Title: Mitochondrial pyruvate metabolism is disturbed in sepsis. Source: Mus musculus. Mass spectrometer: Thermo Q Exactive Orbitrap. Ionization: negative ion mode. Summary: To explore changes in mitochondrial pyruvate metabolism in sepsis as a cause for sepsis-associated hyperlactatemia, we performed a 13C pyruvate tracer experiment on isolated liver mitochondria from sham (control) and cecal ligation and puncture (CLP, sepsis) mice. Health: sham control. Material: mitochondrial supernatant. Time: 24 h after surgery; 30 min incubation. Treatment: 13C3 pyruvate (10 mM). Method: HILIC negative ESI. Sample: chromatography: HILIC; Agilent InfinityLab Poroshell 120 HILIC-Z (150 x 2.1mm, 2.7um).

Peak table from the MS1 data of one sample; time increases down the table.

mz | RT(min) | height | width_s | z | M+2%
244.939 | 14.46 | 9.0e5 | 23 | - | -
248.998 | 14.46 | 4.0e5 | 26 | - | -
166.996 | 14.47 | 2.9e6 | 26 | - | -
242.176 | 14.47 | 6.2e5 | 81 | - | -
155.035 | 14.47 | 3.5e5 | 4 | - | -
163.025 | 14.47 | 3.4e5 | 52 | - | -
200.949 | 14.47 | 3.3e5 | 23 | - | -
299.920 | 14.48 | 4.0e5 | 17 | - | -
227.017 | 14.52 | 4.4e5 | 25 | - | -
256.991 | 14.52 | 3.1e5 | 16 | - | -
201.077 | 14.53 | 1.1e6 | 30 | 1 | 15
243.050 | 14.53 | 4.2e5 | 19 | - | -
276.964 | 14.53 | 3.3e5 | 16 | - | -
284.110 | 14.55 | 5.7e5 | 54 | - | -
174.085 | 14.56 | 5.1e5 | 46 | - | -
155.035 | 14.58 | 3.6e5 | 11 | - | -
88.988 | 14.60 | 8.7e6 | 13 | - | -
215.184 | 14.61 | 9.4e5 | 154 | - | -
124.040 | 14.61 | 7.0e5 | 78 | - | -
111.082 | 14.63 | 7.0e6 | 10 | - | -
141.056 | 14.67 | 2.8e6 | 57 | - | -
227.148 | 14.67 | 4.5e5 | 98 | - | -
131.071 | 14.68 | 1.3e6 | 65 | - | -
191.020 | 14.68 | 4.8e5 | 49 | - | -
137.061 | 14.68 | 3.4e5 | 57 | - | -
88.988 | 14.69 | 1.0e7 | 2 | - | -
116.983 | 14.69 | 4.8e5 | 30 | - | -
173.009 | 14.69 | 4.8e5 | 27 | - | -
188.913 | 14.79 | 3.5e5 | 27 | - | -
89.991 | 14.82 | 3.1e5 | 27 | - | -
203.112 | 14.83 | 3.1e6 | 45 | - | -
87.046 | 14.84 | 7.7e5 | 2 | - | -
145.051 | 14.85 | 5.5e6 | 38 | 1 | -
200.129 | 14.85 | 2.2e6 | 78 | - | -
171.910 | 14.85 | 4.0e5 | 38 | - | -
442.047 | 14.85 | 3.4e5 | 21 | - | -
173.082 | 14.86 | 6.3e6 | 41 | - | -
226.144 | 14.86 | 3.4e6 | 109 | - | -
147.030 | 14.86 | 2.4e6 | 6 | - | -
153.056 | 14.86 | 1.5e6 | 184 | - | -
